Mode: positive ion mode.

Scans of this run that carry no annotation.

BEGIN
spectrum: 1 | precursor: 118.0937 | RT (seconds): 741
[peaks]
(113.978 100%)
(105.040 90%)
(84.937 87%)
(106.953 70%)
END

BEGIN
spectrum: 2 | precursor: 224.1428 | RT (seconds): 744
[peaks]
(91.054 100%)
(165.055 97%)
(121.065 65%)
(93.070 52%)
(149.024 30%)
(93.079 21%)
(179.982 18%)
(79.053 18%)
(166.053 17%)
(153.977 16%)
(166.062 14%)
(135.003 13%)
(84.958 12%)
(163.079 12%)
(184.981 12%)
(119.044 11%)
(121.076 11%)
(89.037 10%)
(119.061 10%)
(191.020 10%)
(94.075 10%)
(165.077 10%)
(179.122 10%)
(122.070 10%)
(123.080 10%)
(130.925 10%)
(197.001 10%)
(167.062 9%)
END

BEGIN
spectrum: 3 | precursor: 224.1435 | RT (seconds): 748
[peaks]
(165.054 100%)
(93.069 48%)
(121.065 30%)
(149.022 28%)
(91.054 20%)
(119.050 17%)
(165.068 17%)
(177.959 16%)
(79.052 16%)
(135.039 12%)
(161.972 11%)
(114.955 10%)
(155.978 10%)
(181.039 9%)
(132.965 8%)
(94.075 7%)
(122.071 7%)
(119.081 6%)
(163.040 6%)
(195.037 6%)
(118.054 6%)
(123.076 6%)
(202.978 6%)
(118.936 6%)
(181.956 6%)
(92.067 6%)
(169.034 6%)
(178.119 6%)
END

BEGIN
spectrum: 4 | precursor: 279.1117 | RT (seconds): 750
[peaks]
(149.023 100%)
(136.957 41%)
(173.051 40%)
(176.986 40%)
(219.058 39%)
(158.974 36%)
(255.877 36%)
(203.000 30%)
(154.072 28%)
(202.052 25%)
(178.975 23%)
(153.954 23%)
(178.999 21%)
(237.907 18%)
(239.261 18%)
(171.037 17%)
(196.001 17%)
(239.892 17%)
(121.044 17%)
(148.990 17%)
(218.891 17%)
(152.081 16%)
(207.824 16%)
(168.074 15%)
(271.016 15%)
(132.995 15%)
(196.011 15%)
(201.048 15%)
END

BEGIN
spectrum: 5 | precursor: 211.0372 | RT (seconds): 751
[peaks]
(193.012 100%)
(125.002 24%)
(193.052 17%)
(105.070 16%)
(92.905 15%)
(194.015 12%)
(150.969 9%)
(165.016 9%)
(120.975 9%)
(129.073 8%)
(130.965 8%)
(135.124 8%)
(154.964 8%)
(195.074 8%)
(140.061 8%)
(209.101 8%)
(187.958 7%)
(142.944 7%)
(152.079 7%)
(108.051 6%)
(117.040 6%)
(120.096 4%)
END

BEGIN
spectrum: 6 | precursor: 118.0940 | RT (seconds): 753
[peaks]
(97.041 100%)
(102.951 72%)
(92.949 67%)
(90.901 64%)
(106.944 64%)
(113.965 62%)
(88.073 23%)
END

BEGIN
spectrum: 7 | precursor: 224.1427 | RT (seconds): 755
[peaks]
(165.054 100%)
(93.070 76%)
(91.055 51%)
(121.063 37%)
(103.055 17%)
(166.060 17%)
(92.058 13%)
(121.079 11%)
(144.992 11%)
(132.960 10%)
(187.966 9%)
(132.968 9%)
(119.048 8%)
(94.078 7%)
(131.975 6%)
(120.057 6%)
(160.042 6%)
(160.949 6%)
(145.062 6%)
(115.965 6%)
(160.978 6%)
(216.968 6%)
(133.978 5%)
(159.941 5%)
(164.077 5%)
(113.965 5%)
(200.922 5%)
(163.042 5%)
END

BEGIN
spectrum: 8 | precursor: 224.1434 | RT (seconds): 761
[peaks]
(165.053 100%)
(93.070 90%)
(91.052 54%)
(91.060 32%)
(102.046 18%)
(166.057 18%)
(165.069 16%)
(117.979 15%)
(94.073 15%)
(116.973 15%)
(121.066 15%)
(89.039 14%)
(103.053 13%)
(161.966 12%)
(119.044 11%)
(128.925 10%)
(145.062 9%)
(177.960 9%)
(184.988 9%)
(121.081 9%)
(122.083 9%)
(133.971 9%)
(137.038 9%)
(146.067 9%)
(157.968 8%)
(219.891 8%)
(81.032 8%)
(85.016 8%)
END

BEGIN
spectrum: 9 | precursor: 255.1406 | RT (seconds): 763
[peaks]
(233.903 100%)
(115.969 69%)
(248.925 69%)
(133.968 68%)
(210.926 55%)
(133.980 52%)
(242.733 46%)
(173.883 44%)
(223.891 42%)
(238.074 42%)
(251.913 42%)
(128.016 40%)
(114.032 39%)
(182.957 39%)
(203.881 39%)
(89.060 38%)
(106.076 38%)
(130.978 38%)
(210.063 38%)
(178.913 37%)
(206.944 37%)
(228.933 37%)
(105.068 36%)
(151.990 36%)
(158.070 36%)
(215.889 36%)
(227.892 36%)
(226.892 35%)
END

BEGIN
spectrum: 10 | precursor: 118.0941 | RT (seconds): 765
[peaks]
(106.015 100%)
(105.041 56%)
(87.021 53%)
END

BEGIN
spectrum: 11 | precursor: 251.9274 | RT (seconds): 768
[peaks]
(133.972 100%)
(193.085 69%)
(232.927 62%)
(132.974 55%)
(227.941 44%)
(155.982 42%)
(211.998 33%)
(122.954 32%)
(247.969 31%)
(109.107 31%)
(119.088 30%)
(193.107 30%)
(104.102 29%)
(151.989 29%)
(175.078 29%)
(191.077 29%)
(184.958 28%)
(224.104 28%)
(228.898 28%)
(167.908 27%)
(175.147 27%)
(169.931 26%)
(202.986 26%)
(229.965 26%)
(246.992 26%)
(92.058 25%)
(189.955 25%)
(202.008 25%)
END

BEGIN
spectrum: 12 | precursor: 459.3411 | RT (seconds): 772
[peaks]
(277.215 100%)
(423.289 97%)
(441.303 69%)
(225.126 52%)
(395.297 49%)
(441.275 40%)
(165.163 36%)
(243.140 35%)
(187.110 35%)
(411.298 30%)
(413.306 28%)
(442.308 27%)
(424.293 24%)
(181.158 23%)
(231.134 23%)
(331.224 23%)
(316.002 22%)
(173.095 22%)
(152.117 19%)
(359.258 17%)
(443.296 17%)
(235.173 16%)
(315.867 16%)
(107.083 15%)
(243.125 15%)
(417.196 15%)
(224.930 15%)
(294.855 15%)
END

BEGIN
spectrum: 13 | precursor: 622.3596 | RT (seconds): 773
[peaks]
(184.082 100%)
(178.122 90%)
(162.021 86%)
(149.141 76%)
(147.119 68%)
(179.049 60%)
(586.331 53%)
(261.017 47%)
(233.067 46%)
(605.416 44%)
(346.373 43%)
(266.112 42%)
(413.081 42%)
(426.853 42%)
(384.923 40%)
(387.278 40%)
(586.800 40%)
(211.056 39%)
(268.959 39%)
(348.996 39%)
(393.946 38%)
(416.848 38%)
(516.264 38%)
(521.659 38%)
(578.070 38%)
(605.134 38%)
(149.132 37%)
(224.122 37%)
END

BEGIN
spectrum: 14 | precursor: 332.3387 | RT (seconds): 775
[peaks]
(314.310 100%)
(296.297 71%)
(286.881 43%)
(284.886 33%)
(217.885 31%)
(218.896 29%)
(266.277 29%)
(228.868 28%)
(278.218 25%)
(254.956 23%)
(268.298 23%)
(266.292 23%)
(240.895 21%)
(225.081 19%)
(179.081 19%)
(249.013 19%)
(123.117 18%)
(129.068 18%)
(166.876 18%)
(288.976 18%)
(288.877 18%)
(210.092 17%)
(256.867 17%)
(274.878 17%)
(285.926 17%)
(312.308 17%)
(312.920 17%)
(302.288 17%)
END

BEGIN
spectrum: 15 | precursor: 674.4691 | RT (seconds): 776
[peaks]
(246.092 100%)
(202.101 66%)
(201.097 65%)
(594.416 52%)
(612.432 35%)
(638.398 35%)
(576.403 28%)
(630.433 27%)
(183.083 25%)
(184.090 19%)
(639.405 17%)
(247.093 13%)
(246.110 13%)
(620.393 13%)
(639.382 12%)
(118.087 12%)
(631.437 12%)
(612.392 11%)
(640.401 11%)
(595.413 10%)
(674.469 10%)
(201.118 10%)
(202.129 10%)
(517.331 9%)
(576.460 9%)
(202.116 8%)
(577.419 8%)
(577.389 7%)
END

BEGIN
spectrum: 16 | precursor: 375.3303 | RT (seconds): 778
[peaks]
(169.999 100%)
(281.995 93%)
(190.003 81%)
(305.121 79%)
(352.801 79%)
(169.102 77%)
(91.052 74%)
(140.074 74%)
(318.916 74%)
(349.880 74%)
(353.046 74%)
(155.968 72%)
(193.086 72%)
(135.027 70%)
(174.906 70%)
(220.989 70%)
(268.896 70%)
(270.268 70%)
(285.923 70%)
(287.863 70%)
(328.934 70%)
(330.925 70%)
(195.046 67%)
(236.883 67%)
(258.868 67%)
(269.160 67%)
(270.936 67%)
(292.102 67%)
END

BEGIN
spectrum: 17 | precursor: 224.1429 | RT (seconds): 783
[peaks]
(165.055 100%)
(91.053 50%)
(121.065 47%)
(93.070 46%)
(92.057 26%)
(165.080 25%)
(155.973 15%)
(164.910 13%)
(121.075 12%)
(132.965 10%)
(163.147 9%)
(108.051 9%)
(120.961 9%)
(175.991 9%)
(200.972 9%)
(222.110 9%)
(166.056 9%)
(88.037 8%)
(89.040 8%)
(94.073 8%)
(155.993 8%)
(187.958 8%)
(132.997 8%)
(200.987 8%)
(133.985 7%)
(156.981 7%)
(202.999 7%)
(84.076 7%)
END

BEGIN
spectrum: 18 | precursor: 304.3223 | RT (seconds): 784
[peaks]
(91.054 100%)
(212.239 67%)
(213.240 32%)
(113.055 29%)
(230.866 23%)
(193.018 19%)
(237.885 19%)
(244.889 14%)
(257.048 12%)
(282.947 12%)
(301.094 11%)
(158.963 10%)
(252.907 10%)
(152.017 10%)
(205.191 10%)
(209.119 10%)
(204.967 10%)
(118.088 9%)
(212.150 9%)
(240.884 9%)
(124.118 9%)
(149.023 9%)
(214.982 9%)
(218.900 9%)
(225.978 9%)
(236.902 9%)
(258.892 9%)
(258.981 9%)
END

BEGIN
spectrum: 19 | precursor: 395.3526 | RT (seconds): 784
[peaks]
(351.883 100%)
(349.882 89%)
(333.827 74%)
(351.832 64%)
(347.900 63%)
(352.834 57%)
(148.965 45%)
(251.092 45%)
(251.913 43%)
(270.880 43%)
(325.835 43%)
(185.878 42%)
(305.822 42%)
(317.213 42%)
(115.107 41%)
(247.912 41%)
(311.948 41%)
(351.902 40%)
(243.098 39%)
(351.164 39%)
(359.164 39%)
(161.081 37%)
(169.034 37%)
(332.291 37%)
(386.023 37%)
(133.976 36%)
(184.073 36%)
(213.051 36%)
END

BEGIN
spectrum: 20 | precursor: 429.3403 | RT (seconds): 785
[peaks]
(383.300 100%)
(315.819 92%)
(178.020 86%)
(384.303 76%)
(198.902 75%)
(348.826 75%)
(312.725 68%)
(362.818 68%)
(184.075 59%)
(372.926 59%)
(250.896 57%)
(375.859 57%)
(104.108 56%)
(149.025 54%)
(168.986 54%)
(189.150 54%)
(325.078 52%)
(204.183 51%)
(238.840 51%)
(349.236 51%)
(408.495 51%)
(93.068 49%)
(150.973 49%)
(232.085 49%)
(239.953 49%)
(334.202 49%)
(353.834 49%)
(389.967 49%)
END

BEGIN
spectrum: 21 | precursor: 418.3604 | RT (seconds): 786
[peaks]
(99.042 100%)
(104.110 93%)
(385.091 82%)
(222.885 79%)
(322.818 75%)
(95.084 72%)
(376.865 70%)
(399.092 69%)
(283.960 67%)
(360.211 67%)
(119.084 66%)
(360.006 64%)
(268.944 59%)
(281.956 59%)
(142.023 57%)
(244.071 56%)
(308.105 56%)
(356.188 56%)
(143.101 54%)
(179.105 54%)
(183.927 54%)
(225.994 54%)
(376.846 54%)
(159.090 52%)
(413.850 52%)
(141.992 51%)
(160.104 51%)
(163.153 51%)
END

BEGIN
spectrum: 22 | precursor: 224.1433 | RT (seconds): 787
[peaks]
(165.054 100%)
(121.065 52%)
(93.070 47%)
(91.053 28%)
(91.059 23%)
(155.977 17%)
(119.047 13%)
(184.988 11%)
(166.063 11%)
(132.970 10%)
(167.061 9%)
(117.983 9%)
(153.956 8%)
(169.961 8%)
(105.044 7%)
(120.052 7%)
(122.066 7%)
(132.991 7%)
(183.062 7%)
(123.034 7%)
(163.075 7%)
(195.033 7%)
(122.085 6%)
(207.079 6%)
(135.952 6%)
(91.072 6%)
(133.976 6%)
(146.938 6%)
END

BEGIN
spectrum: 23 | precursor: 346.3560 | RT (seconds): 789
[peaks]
(310.312 100%)
(328.320 51%)
(329.327 28%)
(328.352 27%)
(311.316 25%)
(292.293 17%)
(323.901 13%)
(255.884 11%)
(263.032 9%)
(313.280 8%)
(181.973 8%)
(225.883 8%)
(136.058 8%)
(248.105 8%)
(290.936 8%)
(225.911 8%)
(312.321 8%)
(323.815 8%)
(299.892 8%)
(193.222 7%)
(219.959 7%)
(310.344 7%)
(133.088 7%)
(216.871 7%)
(252.934 7%)
(262.975 7%)
(267.938 7%)
(279.901 7%)
END

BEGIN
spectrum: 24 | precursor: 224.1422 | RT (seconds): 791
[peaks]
(165.057 100%)
(91.054 67%)
(93.070 66%)
(165.070 34%)
(121.067 32%)
(122.069 24%)
(119.052 21%)
(115.965 16%)
(179.982 16%)
(148.962 15%)
(156.974 14%)
(200.967 11%)
(93.061 10%)
(166.097 10%)
(123.071 10%)
(121.077 9%)
(78.056 9%)
(120.060 9%)
(134.963 9%)
(155.976 9%)
(102.960 9%)
(104.055 9%)
(170.962 9%)
(130.943 8%)
(137.088 8%)
(159.943 8%)
(167.012 8%)
(179.050 8%)
END

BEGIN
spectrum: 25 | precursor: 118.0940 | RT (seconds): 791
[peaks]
(74.934 100%)
(94.940 61%)
(102.946 61%)
(98.060 42%)
(105.040 42%)
(105.895 29%)
(115.854 26%)
END

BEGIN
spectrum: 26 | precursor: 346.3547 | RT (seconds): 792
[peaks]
(310.311 100%)
(328.321 95%)
(329.328 22%)
(281.311 13%)
(298.316 12%)
(292.304 11%)
(328.352 11%)
(280.301 9%)
(192.901 9%)
(81.069 8%)
(328.393 8%)
(310.334 8%)
(311.293 8%)
(218.868 7%)
(311.307 7%)
(275.280 7%)
(282.333 7%)
(266.920 6%)
(310.366 6%)
(329.348 6%)
(282.881 6%)
(221.882 5%)
(258.944 5%)
(323.116 5%)
(323.911 5%)
(95.088 5%)
(283.905 5%)
(195.042 4%)
END

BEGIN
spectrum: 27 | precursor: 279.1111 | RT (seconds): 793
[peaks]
(219.057 100%)
(149.024 66%)
(279.110 48%)
(173.054 38%)
(176.981 32%)
(141.014 21%)
(128.064 15%)
(228.896 13%)
(252.978 13%)
(125.094 12%)
(150.958 12%)
(249.910 12%)
(203.006 11%)
(208.997 11%)
(276.941 11%)
(161.969 10%)
(182.915 10%)
(236.968 10%)
(140.023 10%)
(141.080 10%)
(206.924 10%)
(138.982 10%)
(140.076 10%)
(177.980 10%)
(191.905 10%)
(206.093 10%)
(220.066 10%)
(129.066 9%)
END

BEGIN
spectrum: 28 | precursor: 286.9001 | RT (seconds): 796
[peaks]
(261.895 100%)
(251.917 63%)
(258.881 54%)
(281.903 34%)
(279.907 30%)
(241.873 27%)
(181.098 23%)
(143.985 22%)
(224.072 22%)
(253.912 22%)
(121.060 21%)
(210.941 21%)
(246.903 20%)
(269.240 20%)
(118.969 20%)
(257.889 20%)
(240.872 19%)
(195.881 18%)
(238.911 18%)
(219.869 18%)
(167.999 17%)
(251.876 17%)
(256.896 17%)
(279.996 17%)
(204.939 17%)
(235.887 17%)
(248.892 17%)
(270.916 17%)
END

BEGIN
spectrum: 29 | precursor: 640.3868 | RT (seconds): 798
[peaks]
(188.092 100%)
(337.272 43%)
(604.341 40%)
(622.337 35%)
(604.323 35%)
(140.070 29%)
(122.061 24%)
(230.099 24%)
(338.277 24%)
(294.072 23%)
(152.068 23%)
(553.690 23%)
(186.110 21%)
(178.125 21%)
(140.062 21%)
(121.105 19%)
(220.033 18%)
(638.370 16%)
(556.306 15%)
(188.119 15%)
(424.938 15%)
(605.324 14%)
(557.303 14%)
(132.063 14%)
(499.262 14%)
(287.816 13%)
(555.934 13%)
(583.212 13%)
END

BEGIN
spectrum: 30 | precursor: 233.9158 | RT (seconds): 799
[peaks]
(177.008 100%)
(173.082 74%)
(130.051 72%)
(228.945 72%)
(95.086 70%)
(135.968 67%)
(204.932 67%)
(228.933 67%)
(159.117 65%)
(167.979 65%)
(170.946 65%)
(212.018 65%)
(207.052 63%)
(150.945 61%)
(177.988 61%)
(205.939 59%)
(105.975 54%)
(117.088 54%)
(158.986 54%)
(178.125 52%)
(191.143 52%)
(194.950 52%)
(74.931 50%)
(106.989 50%)
(142.982 50%)
(207.114 50%)
(230.890 50%)
(115.965 48%)
END

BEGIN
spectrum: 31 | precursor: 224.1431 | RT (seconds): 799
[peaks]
(165.055 100%)
(93.071 62%)
(91.055 53%)
(121.066 44%)
(166.060 29%)
(224.147 20%)
(161.970 20%)
(120.057 18%)
(179.980 17%)
(165.075 15%)
(148.962 14%)
(116.971 14%)
(150.984 12%)
(114.955 11%)
(122.083 10%)
(167.085 9%)
(121.091 8%)
(131.832 8%)
(107.050 8%)
(149.027 8%)
(89.041 8%)
(222.117 8%)
(110.973 8%)
(117.976 8%)
(163.097 8%)
(196.106 8%)
(161.081 7%)
(126.983 7%)
END

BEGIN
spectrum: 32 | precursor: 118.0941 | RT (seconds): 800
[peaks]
(105.039 100%)
(103.055 28%)
(89.903 27%)
(92.946 25%)
(75.925 13%)
END

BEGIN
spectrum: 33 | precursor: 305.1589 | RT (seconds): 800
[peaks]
(193.013 100%)
(211.025 20%)
(165.019 18%)
(193.029 14%)
(113.059 8%)
(305.156 7%)
(137.020 6%)
(194.017 6%)
(109.029 6%)
(192.990 4%)
END

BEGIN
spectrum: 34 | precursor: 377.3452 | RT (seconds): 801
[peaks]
(157.100 100%)
(142.077 40%)
(183.113 30%)
(159.119 30%)
(141.075 21%)
(125.133 18%)
(158.102 13%)
(360.137 11%)
(140.065 11%)
(231.111 11%)
(372.078 11%)
(173.129 10%)
(261.025 10%)
(218.199 10%)
(278.975 10%)
(282.170 10%)
(205.167 9%)
(335.126 9%)
(336.945 9%)
(169.074 9%)
(262.962 9%)
(276.245 9%)
(303.999 9%)
(331.909 9%)
(107.085 9%)
(118.084 9%)
(191.884 9%)
(216.876 9%)
END

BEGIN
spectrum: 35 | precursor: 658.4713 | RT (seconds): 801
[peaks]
(246.089 100%)
(202.099 59%)
(201.093 41%)
(614.422 24%)
(202.111 21%)
(247.089 20%)
(184.092 16%)
(614.440 14%)
(305.133 14%)
(183.083 13%)
(596.421 10%)
(377.319 9%)
(143.032 9%)
(615.450 9%)
(323.142 8%)
(202.138 8%)
(248.087 7%)
(351.843 6%)
(614.402 6%)
(393.142 5%)
(185.104 5%)
(251.170 5%)
(265.274 5%)
(360.799 5%)
(577.055 5%)
(613.496 5%)
(186.049 5%)
(326.260 5%)
END

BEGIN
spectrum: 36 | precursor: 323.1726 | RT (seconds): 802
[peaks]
(193.014 100%)
(305.139 70%)
(165.018 35%)
(211.025 23%)
(109.029 19%)
(137.023 17%)
(306.141 14%)
(194.018 12%)
(81.034 5%)
END

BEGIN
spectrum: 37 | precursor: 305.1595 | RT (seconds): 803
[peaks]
(193.013 100%)
(211.023 23%)
(137.025 12%)
(109.028 12%)
(165.018 10%)
(194.019 10%)
(193.040 6%)
END

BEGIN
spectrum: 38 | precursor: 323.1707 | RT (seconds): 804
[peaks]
(193.012 100%)
(305.138 60%)
(165.018 30%)
(211.023 20%)
(109.029 14%)
(137.023 14%)
(306.140 10%)
(193.033 10%)
(194.016 8%)
(81.034 4%)
(305.171 4%)
END

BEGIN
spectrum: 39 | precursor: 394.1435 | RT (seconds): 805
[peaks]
(347.901 100%)
(349.876 78%)
(230.899 66%)
(217.063 65%)
(340.817 53%)
(376.310 53%)
(375.897 50%)
(378.232 50%)
(306.953 49%)
(348.884 49%)
(350.022 46%)
(153.019 45%)
(279.857 44%)
(235.899 42%)
(361.076 42%)
(155.997 41%)
(229.911 41%)
(243.994 41%)
(204.963 40%)
(246.009 40%)
(301.998 39%)
(302.797 39%)
(346.826 39%)
(366.838 39%)
(152.996 38%)
(205.053 38%)
(230.978 38%)
(273.917 38%)
END

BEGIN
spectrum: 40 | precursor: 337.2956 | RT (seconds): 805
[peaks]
(305.144 100%)
(165.020 76%)
(290.885 68%)
(220.892 63%)
(288.888 59%)
(221.880 48%)
(201.859 45%)
(222.883 43%)
(224.876 36%)
(137.030 36%)
(289.890 27%)
(109.101 25%)
(119.084 25%)
(254.974 25%)
(286.885 25%)
(151.152 25%)
(119.953 24%)
(310.854 24%)
(137.133 23%)
(196.005 23%)
(207.925 23%)
(205.886 22%)
(228.033 22%)
(286.936 22%)
(107.065 21%)
(109.064 21%)
(118.968 21%)
(311.848 21%)
END

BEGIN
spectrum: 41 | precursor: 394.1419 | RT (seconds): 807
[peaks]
(347.894 100%)
(312.849 62%)
(81.068 59%)
(230.896 56%)
(351.825 53%)
(274.930 48%)
(305.985 46%)
(226.887 44%)
(301.818 42%)
(332.082 40%)
(214.977 39%)
(147.114 38%)
(328.879 37%)
(205.107 36%)
(345.931 36%)
(170.129 35%)
(177.095 35%)
(125.131 34%)
(202.925 34%)
(237.102 34%)
(351.843 34%)
(87.102 33%)
(365.072 33%)
(193.105 32%)
(215.997 31%)
(227.899 31%)
(255.015 31%)
(310.930 31%)
END

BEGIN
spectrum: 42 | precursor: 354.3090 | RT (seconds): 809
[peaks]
(103.076 100%)
(261.220 15%)
(119.069 13%)
(163.135 10%)
(175.135 8%)
(104.081 6%)
(101.097 6%)
(261.237 6%)
(93.072 4%)
END

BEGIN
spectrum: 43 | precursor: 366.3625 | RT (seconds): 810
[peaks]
(307.264 100%)
(308.265 17%)
(307.306 9%)
(109.099 6%)
(79.055 5%)
(179.144 5%)
(81.075 4%)
(220.893 4%)
END

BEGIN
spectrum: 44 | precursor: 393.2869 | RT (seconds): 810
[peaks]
(348.840 100%)
(347.889 99%)
(251.123 60%)
(298.314 60%)
(228.888 57%)
(327.821 55%)
(333.369 52%)
(271.911 51%)
(309.829 51%)
(313.948 47%)
(377.331 45%)
(372.918 43%)
(98.984 41%)
(117.935 41%)
(211.927 41%)
(217.898 40%)
(237.008 39%)
(189.987 38%)
(233.084 38%)
(129.895 36%)
(207.010 36%)
(247.912 36%)
(251.913 36%)
(269.187 36%)
(279.921 36%)
(258.976 35%)
(152.024 34%)
(157.123 34%)
END

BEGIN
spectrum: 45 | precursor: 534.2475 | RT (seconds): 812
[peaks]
(473.160 100%)
(475.158 26%)
(474.172 22%)
(473.196 21%)
(432.045 20%)
(471.142 20%)
(472.146 18%)
(248.948 15%)
(228.950 15%)
(474.154 14%)
(293.162 13%)
(475.753 12%)
(365.069 12%)
(200.072 11%)
(245.000 11%)
(355.928 11%)
(306.851 11%)
(123.082 11%)
(302.227 11%)
(370.057 11%)
(371.066 11%)
(209.044 10%)
(270.984 10%)
(271.980 10%)
(337.954 10%)
(161.025 10%)
(271.170 10%)
(286.032 10%)
END

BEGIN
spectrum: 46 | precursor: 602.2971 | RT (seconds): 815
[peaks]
(584.244 100%)
(268.005 87%)
(586.231 29%)
(322.011 29%)
(104.112 27%)
(585.233 26%)
(104.110 22%)
(322.021 22%)
(585.251 22%)
(284.005 21%)
(286.017 21%)
(184.077 20%)
(585.299 17%)
(208.938 17%)
(209.081 17%)
(242.948 17%)
(102.092 16%)
(448.261 14%)
(224.940 13%)
(226.943 13%)
(326.035 13%)
(337.206 13%)
(586.253 13%)
(542.208 12%)
(269.002 12%)
(360.105 11%)
(289.968 11%)
(226.958 10%)
END

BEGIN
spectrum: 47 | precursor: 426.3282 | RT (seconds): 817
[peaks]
(328.321 100%)
(329.328 16%)
(310.303 10%)
(293.280 7%)
(376.828 7%)
(116.997 5%)
(376.833 5%)
(364.848 5%)
(328.363 4%)
END

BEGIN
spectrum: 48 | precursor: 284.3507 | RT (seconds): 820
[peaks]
(279.906 100%)
(251.910 98%)
(233.898 68%)
(261.898 65%)
(280.906 45%)
(228.897 43%)
(238.884 42%)
(256.885 42%)
(233.916 39%)
(210.883 30%)
(116.972 29%)
(253.910 28%)
(269.921 27%)
(148.964 25%)
(261.928 25%)
(258.898 24%)
(208.892 21%)
(253.898 20%)
(235.886 19%)
(235.898 19%)
(256.912 17%)
(246.906 17%)
(238.913 16%)
(238.948 16%)
(277.906 15%)
(253.894 15%)
(244.267 14%)
(185.148 13%)
END

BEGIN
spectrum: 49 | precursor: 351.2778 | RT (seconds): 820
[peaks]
(286.879 100%)
(169.881 63%)
(175.131 55%)
(242.889 54%)
(103.078 46%)
(288.883 42%)
(253.917 41%)
(327.916 36%)
(304.902 33%)
(349.128 33%)
(240.924 31%)
(267.923 31%)
(314.989 31%)
(163.112 30%)
(215.897 30%)
(295.029 30%)
(299.916 30%)
(348.824 30%)
(208.887 29%)
(264.895 29%)
(271.927 29%)
(312.005 29%)
(322.021 29%)
(216.887 28%)
(228.887 28%)
(237.904 28%)
(109.026 27%)
(138.993 27%)
END

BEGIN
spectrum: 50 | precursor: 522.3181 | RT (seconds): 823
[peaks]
(337.275 100%)
(338.276 21%)
(520.340 11%)
(184.072 10%)
END

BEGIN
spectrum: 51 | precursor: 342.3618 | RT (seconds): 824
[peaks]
(283.267 100%)
(284.267 42%)
(279.906 31%)
(261.894 27%)
(240.235 26%)
(297.899 23%)
(184.077 17%)
(283.323 16%)
(117.070 16%)
(268.894 16%)
(277.925 16%)
(112.120 15%)
(139.994 15%)
(96.997 14%)
(205.880 14%)
(208.880 14%)
(219.987 14%)
(115.965 14%)
(129.941 14%)
(209.881 14%)
(311.991 14%)
(116.984 14%)
(275.163 14%)
(327.054 14%)
(165.008 13%)
(238.887 13%)
(296.875 13%)
(306.940 13%)
END
